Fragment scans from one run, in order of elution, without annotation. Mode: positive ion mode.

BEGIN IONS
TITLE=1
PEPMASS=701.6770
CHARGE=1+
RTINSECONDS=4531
149.196 7
163.168 4
177.213 4
184.052 13
193.184 4
219.231 7
233.271 5
261.312 6
275.315 6
277.342 4
289.314 8
303.297 6
307.373 6
317.311 4
321.250 4
349.360 4
363.318 11
364.320 12
373.392 34
391.482 63
401.465 49
417.465 7
419.453 100
603.383 5
683.782 23
684.674 7
END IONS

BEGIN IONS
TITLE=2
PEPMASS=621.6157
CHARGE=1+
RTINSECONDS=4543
113.111 9
127.150 9
141.096 27
155.147 30
169.089 35
179.183 6
197.140 31
211.184 37
221.250 4
225.229 29
239.227 53
253.246 30
257.275 6
267.267 14
281.275 5
283.030 5
297.272 40
309.254 62
337.344 5
346.706 6
347.419 79
365.370 100
379.433 5
565.477 11
577.542 5
603.469 27
604.558 11
613.417 8
END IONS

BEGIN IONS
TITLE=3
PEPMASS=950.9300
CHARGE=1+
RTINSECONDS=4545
303.216 5
313.176 4
518.493 8
551.606 29
565.585 46
603.485 7
605.567 23
621.741 6
631.649 6
647.547 4
649.943 7
651.567 15
663.724 40
668.708 7
669.653 8
677.751 100
678.436 5
691.599 24
705.821 5
865.709 9
933.245 11
934.073 19
END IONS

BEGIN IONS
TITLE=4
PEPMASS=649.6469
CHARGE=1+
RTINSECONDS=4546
127.141 11
141.162 12
151.143 6
155.125 21
165.080 5
169.107 38
179.202 6
183.235 31
197.091 27
211.238 25
225.193 37
239.242 51
253.207 27
257.249 10
261.301 5
265.261 6
277.298 7
281.341 12
295.243 6
297.285 41
309.310 9
325.403 7
337.370 43
339.324 11
365.433 11
373.425 10
374.455 18
375.404 89
376.427 5
384.437 6
393.394 100
394.367 12
593.423 12
619.650 10
631.677 43
632.536 16
END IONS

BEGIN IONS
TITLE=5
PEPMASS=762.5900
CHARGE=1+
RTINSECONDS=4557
184.026 100
185.032 23
186.006 10
577.662 13
END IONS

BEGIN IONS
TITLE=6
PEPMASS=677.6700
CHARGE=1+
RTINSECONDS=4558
165.212 11
180.209 8
183.184 6
184.133 18
194.209 9
219.266 6
240.178 7
249.296 8
253.237 9
265.130 6
266.313 8
267.275 16
276.233 8
281.343 17
304.287 5
308.324 7
309.304 12
325.690 11
377.411 18
391.471 28
392.442 73
420.512 10
421.511 18
450.389 10
493.523 6
529.434 6
531.353 7
545.881 5
565.515 7
592.908 10
617.459 48
621.572 71
636.639 6
659.530 39
660.466 100
661.470 22
END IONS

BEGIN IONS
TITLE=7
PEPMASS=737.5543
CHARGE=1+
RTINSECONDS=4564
155.171 7
184.101 31
186.136 11
215.191 12
247.312 12
249.147 9
263.331 100
379.454 10
383.418 9
401.362 8
437.445 9
438.510 8
473.378 12
475.444 27
520.400 22
529.287 7
569.635 12
579.701 7
590.963 7
591.700 14
601.441 15
608.527 8
611.706 8
613.605 45
639.834 13
655.215 8
659.647 10
663.590 84
664.503 8
673.803 9
679.530 13
693.639 11
709.943 7
718.994 8
719.871 51
720.731 21
END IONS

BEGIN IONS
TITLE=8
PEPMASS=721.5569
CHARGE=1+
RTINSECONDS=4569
184.020 100
185.087 12
580.592 9
595.423 23
597.632 9
606.444 28
661.542 24
703.780 7
704.553 14
END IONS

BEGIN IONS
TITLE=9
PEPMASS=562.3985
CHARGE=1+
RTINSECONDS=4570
148.946 18
158.106 18
195.207 8
219.181 18
256.280 25
264.291 25
266.278 11
279.288 9
283.292 19
306.221 15
308.306 19
311.377 9
323.213 9
324.403 11
341.134 16
347.273 7
352.394 9
362.271 11
390.415 14
392.361 14
413.144 9
416.453 8
420.355 7
425.445 13
450.380 8
473.310 7
474.571 22
475.501 15
499.442 15
503.416 13
506.675 14
508.481 8
526.567 27
544.521 100
545.462 53
549.152 8
END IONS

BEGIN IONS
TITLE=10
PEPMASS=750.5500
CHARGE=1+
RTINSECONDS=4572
184.065 6
359.380 5
361.327 20
364.252 100
365.366 13
366.331 5
387.349 48
390.329 50
392.378 19
609.657 18
626.567 9
707.537 13
732.592 32
END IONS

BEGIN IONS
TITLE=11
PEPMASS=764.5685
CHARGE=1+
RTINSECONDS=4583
102.127 44
132.043 5
184.072 100
185.076 22
186.077 12
244.078 5
349.399 4
367.130 6
371.696 4
517.903 4
718.139 5
721.525 4
END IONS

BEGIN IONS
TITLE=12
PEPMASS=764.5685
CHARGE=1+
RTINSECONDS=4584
184.072 26
186.082 5
378.276 28
387.260 15
404.272 4
437.194 7
493.416 10
495.652 6
521.623 11
524.497 5
558.023 5
579.646 5
623.612 100
624.640 7
663.628 6
692.603 4
705.457 8
721.627 11
728.727 4
746.669 20
747.634 12
END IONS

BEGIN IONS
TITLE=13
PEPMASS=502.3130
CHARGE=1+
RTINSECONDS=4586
264.244 19
361.274 14
484.204 12
485.364 100
493.521 5
END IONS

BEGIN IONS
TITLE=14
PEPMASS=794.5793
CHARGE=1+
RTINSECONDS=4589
184.035 100
264.310 8
457.261 9
459.317 4
495.547 22
509.559 5
521.542 21
523.403 62
535.514 9
537.592 9
549.531 24
551.539 11
577.635 5
611.663 5
614.652 20
632.732 8
653.606 92
654.634 4
735.656 44
736.497 5
777.674 11
END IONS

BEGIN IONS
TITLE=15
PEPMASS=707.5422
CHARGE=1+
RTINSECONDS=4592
184.029 100
185.020 25
185.963 5
580.528 5
581.441 9
583.673 4
689.624 7
END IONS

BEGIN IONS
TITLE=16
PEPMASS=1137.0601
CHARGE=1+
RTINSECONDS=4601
833.905 8
834.883 23
835.871 34
861.825 12
862.857 75
863.874 100
END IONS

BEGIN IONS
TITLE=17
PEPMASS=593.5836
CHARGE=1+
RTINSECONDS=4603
127.137 7
141.096 4
155.180 6
165.214 6
183.181 32
197.241 18
211.244 8
221.265 10
249.255 6
253.199 16
263.208 11
267.276 6
277.758 4
281.306 31
291.301 10
309.348 45
319.301 16
325.374 8
337.328 53
372.792 5
421.716 5
433.226 4
459.076 8
463.501 5
467.442 5
527.326 5
533.266 8
557.461 4
575.650 22
576.441 24
585.144 100
END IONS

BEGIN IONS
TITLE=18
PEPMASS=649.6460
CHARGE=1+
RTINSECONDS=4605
127.155 6
137.127 5
141.087 16
151.039 4
155.156 29
169.147 38
183.196 23
184.072 9
197.221 31
211.242 38
212.240 4
221.215 5
225.132 28
239.183 47
249.238 5
253.226 22
257.233 12
263.292 5
265.194 5
267.203 24
277.271 4
297.279 54
313.195 5
337.413 49
339.310 10
367.310 5
375.386 76
392.410 6
393.403 79
481.268 4
593.482 21
619.581 10
631.666 45
632.522 25
633.361 9
649.640 100
END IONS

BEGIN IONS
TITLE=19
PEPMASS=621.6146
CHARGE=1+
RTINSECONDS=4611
127.165 16
139.127 11
141.133 36
155.105 58
169.197 50
183.206 76
197.247 50
211.236 93
225.168 26
235.243 12
249.306 13
253.181 42
263.257 13
266.233 10
267.318 17
285.204 14
299.351 9
319.297 25
325.311 64
337.248 100
347.354 20
353.340 27
365.240 55
367.438 9
371.320 13
393.388 12
487.144 16
505.488 10
565.441 61
566.357 21
576.945 9
603.676 86
604.539 48
605.466 23
613.312 21
621.619 84
END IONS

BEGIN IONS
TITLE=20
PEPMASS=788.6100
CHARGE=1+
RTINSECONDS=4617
183.998 100
184.986 6
603.668 13
647.634 6
729.546 6
745.564 4
END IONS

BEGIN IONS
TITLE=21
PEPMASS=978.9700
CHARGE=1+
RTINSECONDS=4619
313.262 14
565.687 29
579.694 61
593.581 12
632.044 17
638.623 10
639.704 13
648.607 12
649.780 43
669.866 15
676.529 14
677.676 100
691.766 23
695.652 15
697.792 28
705.810 21
709.666 15
719.745 36
721.969 19
722.737 13
723.730 35
777.847 19
807.631 42
820.744 20
824.423 16
840.750 11
842.646 36
867.108 23
894.883 13
908.816 13
917.134 11
919.025 21
923.686 19
933.554 16
961.161 39
962.879 11
END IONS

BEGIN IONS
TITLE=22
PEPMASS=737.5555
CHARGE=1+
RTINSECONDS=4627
184.239 22
184.996 15
189.186 11
211.058 15
255.206 9
263.197 100
263.866 9
265.302 23
285.219 22
301.260 16
303.258 10
319.307 13
321.237 9
322.360 9
339.227 11
345.337 9
440.486 13
442.516 10
448.393 9
455.493 12
467.379 13
475.502 46
519.189 39
591.649 65
597.647 11
601.582 32
611.124 18
613.579 80
614.184 13
625.401 10
653.441 12
663.465 99
664.564 29
693.727 9
719.509 61
720.695 15
END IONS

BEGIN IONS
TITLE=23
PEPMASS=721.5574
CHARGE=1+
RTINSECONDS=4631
184.028 100
184.993 20
595.458 21
597.608 9
606.524 35
661.525 16
703.821 6
704.522 23
END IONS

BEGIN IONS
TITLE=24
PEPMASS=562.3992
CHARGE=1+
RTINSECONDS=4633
163.106 7
309.367 5
408.273 7
452.353 4
475.527 4
483.472 6
502.414 10
520.349 5
522.195 6
527.369 5
544.576 100
545.577 30
549.100 5
END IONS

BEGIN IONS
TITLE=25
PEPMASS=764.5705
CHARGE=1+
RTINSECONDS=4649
102.127 74
126.922 6
172.844 6
184.072 100
185.076 23
186.077 21
214.910 7
221.185 6
284.149 7
433.982 8
601.990 7
628.323 6
675.265 8
END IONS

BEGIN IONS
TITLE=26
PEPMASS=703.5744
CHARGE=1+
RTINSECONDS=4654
184.041 100
339.372 4
340.320 5
364.318 20
365.288 22
391.338 5
419.496 5
685.669 19
703.572 11
END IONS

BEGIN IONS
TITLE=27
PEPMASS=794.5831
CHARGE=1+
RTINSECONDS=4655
184.009 94
495.554 7
509.613 5
521.536 26
523.515 44
535.568 11
537.599 8
549.550 17
577.599 5
611.657 4
614.735 18
632.767 10
653.712 100
735.612 54
736.549 6
776.727 8
777.704 9
END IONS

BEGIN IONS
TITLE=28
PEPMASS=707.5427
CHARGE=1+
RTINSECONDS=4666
184.058 100
185.135 10
581.492 8
592.382 4
647.536 6
689.573 10
END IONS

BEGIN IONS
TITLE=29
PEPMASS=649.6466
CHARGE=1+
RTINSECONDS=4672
127.125 9
197.215 19
211.200 22
224.267 4
225.217 27
239.221 28
253.191 14
255.194 5
266.176 6
267.335 16
277.258 4
285.121 4
309.312 25
325.405 30
339.364 7
340.144 6
347.411 21
353.317 4
365.431 52
366.432 4
369.371 5
375.436 12
392.430 10
393.273 12
519.385 5
589.492 6
590.579 4
592.562 7
593.547 20
594.490 9
603.749 6
614.684 6
619.867 9
631.771 61
632.685 34
649.644 100
END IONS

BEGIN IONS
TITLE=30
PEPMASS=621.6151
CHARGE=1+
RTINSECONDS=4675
155.197 47
169.156 70
177.169 15
197.139 86
211.246 61
225.166 25
239.300 59
249.250 19
297.314 70
309.301 100
312.277 23
337.283 30
347.430 50
353.422 30
366.215 32
392.449 22
449.289 17
495.567 27
499.654 20
529.279 22
536.167 22
537.037 20
545.480 15
558.372 29
562.398 25
565.444 88
566.565 24
567.601 43
585.184 46
591.613 18
594.481 38
603.711 71
604.574 61
605.442 44
606.351 15
612.931 38
END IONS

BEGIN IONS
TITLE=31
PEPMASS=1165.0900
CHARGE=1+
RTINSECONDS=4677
861.967 8
862.915 68
863.885 100
889.985 16
890.927 63
891.937 97
END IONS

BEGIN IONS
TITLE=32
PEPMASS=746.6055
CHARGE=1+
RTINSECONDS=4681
184.028 100
605.608 76
703.567 10
END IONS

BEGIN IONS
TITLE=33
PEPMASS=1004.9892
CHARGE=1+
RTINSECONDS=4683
585.659 5
674.663 5
712.245 6
717.859 13
736.526 12
738.381 4
767.602 16
806.718 5
868.706 19
885.519 5
904.592 7
920.428 10
945.486 11
969.763 5
987.023 27
987.629 8
991.742 100
END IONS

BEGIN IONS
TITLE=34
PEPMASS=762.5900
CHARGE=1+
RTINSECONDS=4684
184.016 100
184.997 22
186.005 8
577.565 11
END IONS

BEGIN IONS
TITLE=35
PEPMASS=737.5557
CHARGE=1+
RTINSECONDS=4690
177.212 5
183.993 17
185.099 15
186.131 7
213.193 5
239.253 5
263.234 100
319.041 7
355.395 6
361.861 5
369.458 5
401.250 6
429.432 5
441.328 9
457.171 8
475.554 21
519.441 12
520.161 10
525.385 13
527.582 7
561.602 5
578.536 9
591.703 28
597.478 9
601.669 23
610.016 13
611.570 7
613.657 29
622.527 9
639.771 10
657.659 5
663.464 49
695.471 15
719.581 27
720.896 7
729.700 8
END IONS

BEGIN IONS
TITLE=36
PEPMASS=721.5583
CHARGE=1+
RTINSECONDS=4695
184.034 100
185.063 23
580.572 6
592.339 4
595.458 38
597.562 11
606.466 50
661.597 21
703.284 7
704.510 29
END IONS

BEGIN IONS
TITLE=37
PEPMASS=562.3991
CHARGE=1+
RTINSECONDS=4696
132.116 21
136.071 18
149.037 6
228.168 21
235.236 4
253.194 15
255.201 13
263.228 7
264.211 8
269.123 4
292.333 5
303.178 16
305.175 17
307.286 4
334.279 7
336.411 11
353.414 17
355.871 19
393.159 4
410.259 13
427.201 20
467.168 12
475.153 13
485.693 9
489.272 14
502.442 13
503.484 6
506.121 7
526.602 17
527.426 10
532.025 30
544.591 100
545.499 31
554.027 30
END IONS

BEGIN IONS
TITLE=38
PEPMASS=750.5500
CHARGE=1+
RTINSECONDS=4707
359.357 5
361.326 12
364.278 100
365.243 4
387.276 55
390.348 56
392.361 24
609.610 16
626.613 9
707.578 10
732.738 33
END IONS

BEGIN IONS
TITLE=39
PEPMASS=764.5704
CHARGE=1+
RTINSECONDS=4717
184.137 18
185.037 10
309.180 4
378.323 26
387.440 9
493.505 10
505.578 4
507.398 5
519.554 6
521.490 8
579.277 6
623.678 100
637.071 4
677.575 4
705.633 20
720.732 5
721.540 6
728.728 4
746.657 15
747.740 10
751.151 5
END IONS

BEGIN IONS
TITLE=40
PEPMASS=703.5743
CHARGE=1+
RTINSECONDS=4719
184.042 100
339.349 5
340.266 5
364.230 20
365.321 23
685.597 20
END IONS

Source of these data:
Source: Homo sapiens
MS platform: LTQ Orbitrap Velos
Preparation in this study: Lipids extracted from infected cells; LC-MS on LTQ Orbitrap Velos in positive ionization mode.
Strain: 2B4
Method: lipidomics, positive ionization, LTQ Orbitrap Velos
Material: cells
Treatment: icSARS-CoV infection
Dose: MOI 5
Time: 72 h post-infection
Dataset: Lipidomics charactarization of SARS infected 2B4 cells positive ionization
